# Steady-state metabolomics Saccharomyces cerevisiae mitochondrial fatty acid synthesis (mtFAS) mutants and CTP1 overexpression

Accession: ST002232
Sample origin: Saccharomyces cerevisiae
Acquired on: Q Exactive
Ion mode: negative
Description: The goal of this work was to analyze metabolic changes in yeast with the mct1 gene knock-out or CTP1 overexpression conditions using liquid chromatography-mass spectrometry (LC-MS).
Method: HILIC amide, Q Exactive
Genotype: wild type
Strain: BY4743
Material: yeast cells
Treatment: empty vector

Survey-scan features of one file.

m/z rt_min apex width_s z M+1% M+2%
134.895 2.39 7.0e6 1 - - -
121.030 2.39 3.8e6 3 - - -
124.052 2.40 1.3e7 5 - - -
122.036 2.40 1.0e7 2 - - -
150.068 2.40 8.7e6 3 - - -
82.030 2.40 6.5e6 2 - - -
96.057 2.40 6.4e6 4 - - -
107.038 2.40 4.5e6 1 - - -
108.057 2.40 4.0e6 5 - - -
271.228 2.42 4.0e6 9 - - -
133.052 2.43 1.6e7 14 - - -
122.036 2.43 1.1e7 2 - - -
150.068 2.43 7.7e6 5 - - -
82.030 2.43 6.3e6 2 - - -
116.026 2.47 1.6e7 2 1 6 -
146.036 2.47 1.5e7 2 - - -
122.036 2.47 1.5e7 2 - - -
213.090 2.47 1.4e7 3 1 13 -
155.037 2.47 1.2e7 2 - - -
89.015 2.47 1.2e7 2 - - -
184.063 2.47 1.1e7 2 - - -
196.063 2.47 8.9e6 2 - - -
149.047 2.47 8.1e6 2 - - -
182.047 2.47 7.9e6 2 - - -
143.037 2.47 7.4e6 2 - - -
161.047 2.47 6.7e6 19 - - -
117.021 2.47 5.7e6 1 - - -
188.058 2.47 5.0e6 3 - - -
115.031 2.47 4.6e6 7 - - -
158.036 2.47 4.5e6 8 - - -
141.021 2.47 4.4e6 2 - - -
200.058 2.47 4.4e6 4 - - -
130.046 2.47 3.7e6 6 - - -
186.079 2.47 1.5e7 4 1 12 -
147.068 2.47 1.4e7 7 1 9 -
144.057 2.47 1.2e7 15 - - -
198.079 2.47 1.2e7 5 1 10 -
225.090 2.47 1.1e7 2 - - -
200.094 2.47 8.2e6 2 1 12 -
146.073 2.47 7.9e6 10 - - -
237.089 2.47 7.8e6 2 1 13 -
173.083 2.47 7.6e6 8 - - -
210.079 2.47 7.4e6 3 1 10 -
252.100 2.47 7.2e6 2 1 11 14
156.057 2.47 7.1e6 7 1 9 41
183.068 2.47 6.9e6 5 1 12 -
161.084 2.47 6.5e6 7 - - -
239.105 2.47 6.1e6 1 - - -
185.083 2.47 6.1e6 11 - - -
189.078 2.47 5.5e6 9 - - -
212.094 2.47 5.5e6 4 1 13 33
202.074 2.47 5.2e6 3 - - -
227.105 2.47 5.0e6 1 - - -
223.074 2.47 5.0e6 2 - - -
214.074 2.47 4.9e6 4 - - -
174.079 2.47 4.1e6 7 - - -
188.094 2.47 4.0e6 3 - - -
266.116 2.47 3.9e6 1 - - -
264.100 2.47 3.9e6 2 - - -
228.089 2.47 3.9e6 2 - - -
158.073 2.47 3.8e6 8 - - -
199.074 2.47 3.7e6 2 - - -
143.108 2.50 1.1e7 7 - - -
90.010 2.51 1.9e7 1 - - -
147.032 2.51 6.4e6 2 - - -
120.021 2.51 5.8e6 1 - - -
106.037 2.51 4.5e6 2 - - -
108.021 2.51 4.6e6 1 - - -
106.038 2.53 4.3e6 3 - - -
150.068 2.53 5.3e6 6 - - -
82.030 2.53 3.7e6 5 - - -
274.076 2.54 1.4e7 2 1 12 -
230.086 2.54 4.6e6 2 - - -
106.038 2.54 7.2e6 3 - - -
184.044 2.57 5.4e6 6 - - -
246.044 2.58 3.6e6 5 - - -
96.960 2.60 1.7e7 17 - - -
134.047 2.61 5.3e6 2 - - -
134.060 2.62 4.0e6 7 - - -
211.074 2.63 7.4e6 3 - - -
106.038 2.63 6.4e6 6 - - -
113.061 2.63 6.3e6 11 - - -
135.032 2.63 3.9e6 9 - - -
158.047 2.64 6.8e6 7 - - -
187.074 2.64 4.0e6 8 - - -
90.010 2.64 2.2e7 2 - - -
155.037 2.64 9.7e6 2 1 8 -
159.031 2.64 6.0e6 7 - - -
170.047 2.64 5.1e6 2 - - -
99.020 2.64 4.9e6 12 - - -
143.036 2.64 3.9e6 4 - - -
116.929 2.65 1.5e7 19 - - -
145.087 2.65 5.5e6 6 - - -
354.088 2.66 2.2e7 2 1 21 2
149.061 2.68 2.0e7 3 1 10 -
427.322 2.68 5.7e6 3 1 33 -
315.100 2.68 4.6e6 4 - - -
143.037 2.70 4.2e6 5 - - -
315.254 2.71 4.7e6 4 1 17 -
479.161 2.71 4.4e6 4 1 21 -
121.030 2.71 1.4e7 1 - - -
131.072 2.71 1.2e7 3 1 6 -
165.056 2.71 6.4e6 6 - - -
106.045 2.72 6.3e6 2 - - -
241.073 2.73 1.8e7 3 1 12 -
333.111 2.73 1.3e7 4 - - -
121.030 2.73 1.3e7 2 1 7 -
113.061 2.73 1.1e7 20 1 6 -
126.002 2.73 1.1e7 3 - - -
128.018 2.73 8.0e6 2 - - -
277.123 2.73 7.7e6 5 - - -
101.025 2.73 7.5e6 4 - - -
115.077 2.73 6.4e6 4 - - -
169.992 2.73 5.6e6 2 - - -
457.332 2.73 5.5e6 3 1 32 -
165.049 2.73 5.2e6 3 - - -
319.133 2.73 4.8e6 2 - - -
255.081 2.73 4.7e6 3 1 27 -
116.051 2.73 4.1e6 3 - - -
171.103 2.73 3.7e6 4 - - -
335.108 2.75 4.3e6 4 - - -
150.067 2.75 4.9e6 2 - - -
134.895 2.76 1.5e7 2 - - -
788.546 2.77 3.9e6 3 1 47 -
771.530 2.77 5.6e6 3 1 45 -
150.067 2.78 6.4e6 2 - - -
82.030 2.78 4.0e6 3 - - -
134.895 2.79 1.7e7 1 - - -
343.140 2.79 1.5e7 4 1 15 -
357.155 2.79 1.3e7 4 1 15 -
121.030 2.79 6.4e6 3 - - -
134.048 2.80 1.8e7 4 - - -
340.140 2.80 1.5e7 5 - - -
82.030 2.82 4.9e6 2 - - -
144.046 2.83 3.8e6 3 - - -
535.316 2.83 9.2e6 6 1 28 6
121.030 2.83 6.4e6 2 - - -
296.082 2.84 5.7e6 5 - - -
91.030 2.86 2.5e7 8 - - -
90.010 2.86 1.7e7 1 - - -
146.036 2.86 1.2e7 1 - - -
122.036 2.86 1.2e7 1 - - -
89.015 2.86 1.0e7 1 - - -
183.068 2.86 9.0e6 2 - - -
150.068 2.86 8.6e6 5 - - -
119.025 2.86 7.5e6 1 - - -
82.030 2.86 6.0e6 1 - - -
115.031 2.86 5.1e6 1 - - -
116.026 2.86 1.5e7 1 - - -
155.037 2.86 9.1e6 1 - - -
169.052 2.86 7.6e6 1 - - -
158.047 2.86 6.6e6 1 - - -
143.037 2.86 6.1e6 1 - - -
182.047 2.86 5.8e6 1 - - -
223.074 2.86 5.4e6 1 - - -
170.047 2.86 5.4e6 1 - - -
159.031 2.86 5.2e6 1 - - -
117.021 2.86 4.3e6 1 - - -
108.021 2.86 4.1e6 1 - - -
134.048 2.87 2.3e7 5 - - -
121.030 2.87 7.4e6 1 - - -
121.030 2.89 7.9e6 2 - - -
82.030 2.89 5.3e6 3 - - -
90.010 2.91 2.5e7 2 - - -
172.063 2.91 1.8e7 3 - - -
116.026 2.91 1.7e7 3 - - -
146.036 2.91 1.3e7 3 - - -
89.015 2.91 1.2e7 3 - - -
155.037 2.91 1.0e7 2 - - -
119.025 2.91 8.0e6 3 - - -
120.021 2.91 8.0e6 2 - - -
143.037 2.91 7.2e6 3 - - -
159.031 2.91 7.0e6 3 - - -
147.032 2.91 6.9e6 3 - - -
158.047 2.91 6.9e6 3 - - -
182.047 2.91 6.5e6 3 - - -
170.047 2.91 6.4e6 2 - - -
117.021 2.91 6.0e6 2 - - -
141.021 2.91 4.8e6 2 - - -
552.331 2.92 9.2e6 3 - - -
121.030 2.92 8.5e6 2 1 8 -
82.030 2.94 6.9e6 2 - - -
107.038 2.94 5.4e6 1 - - -
117.021 2.94 4.7e6 1 - - -
121.030 2.95 8.6e6 2 - - -
90.010 2.98 2.2e7 1 1 4 6
89.015 2.98 1.0e7 1 - - -
93.010 2.98 8.8e6 2 - - -
143.037 2.98 5.8e6 2 - - -
159.031 2.98 5.7e6 2 - - -
115.031 2.98 4.7e6 2 - - -
133.052 2.98 1.6e7 2 1 7 -
172.063 2.98 1.5e7 2 1 11 -
92.026 2.98 1.4e7 1 - - -
116.026 2.98 1.3e7 2 1 8 -
186.079 2.98 1.3e7 2 - - -
122.036 2.98 1.2e7 1 - - -
146.036 2.98 1.2e7 2 1 10 -
225.090 2.98 9.9e6 2 1 12 -
107.025 2.98 9.3e6 1 - - -
